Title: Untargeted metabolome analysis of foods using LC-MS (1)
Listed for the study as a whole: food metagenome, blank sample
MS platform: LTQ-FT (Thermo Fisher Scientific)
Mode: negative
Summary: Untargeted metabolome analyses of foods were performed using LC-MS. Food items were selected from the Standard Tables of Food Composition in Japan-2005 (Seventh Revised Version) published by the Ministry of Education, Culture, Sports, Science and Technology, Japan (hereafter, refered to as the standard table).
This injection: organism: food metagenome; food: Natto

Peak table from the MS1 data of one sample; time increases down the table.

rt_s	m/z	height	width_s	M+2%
620	388.184	1.5e6	22	1
649	763.181	5.6e5	11	5
656	711.219	8.7e5	16	6
659	795.181	4.5e5	12	6
664	633.128	3.0e6	24	-
664	717.090	9.8e5	11	-
666	383.120	9.8e5	7	2
666	658.231	9.1e5	14	4
666	1137.300	9.1e5	13	19
666	1221.261	3.8e5	13	27
668	549.167	1.0e7	15	2
668	503.161	4.6e6	15	2
668	1053.338	1.4e6	13	13
668	443.141	9.7e5	15	2
668	1007.332	6.4e5	13	12
668	341.109	3.6e5	9	-
668	1091.294	3.2e5	13	17
669	1105.310	6.9e5	9	13
671	601.138	2.3e6	9	3
671	1143.267	3.5e5	9	17
673	685.100	5.0e5	11	7
677	563.183	6.7e5	12	3
677	801.052	5.7e5	12	17
677	517.178	3.2e5	14	-
688	586.283	5.4e5	7	-
688	473.163	3.6e5	9	-
688	635.215	3.2e5	12	-
692	558.215	3.9e5	9	-
693	537.167	3.5e5	12	-
695	531.205	3.6e5	14	-
699	650.214	1.2e6	19	4
699	551.183	6.5e5	17	3
699	545.220	3.6e5	11	-
699	474.183	3.2e5	13	-
700	502.177	1.9e6	13	2
700	488.162	1.1e6	17	2
700	575.231	3.4e5	11	4
702	355.125	4.4e5	22	3
702	600.299	3.7e5	17	4
704	614.314	7.5e5	11	4
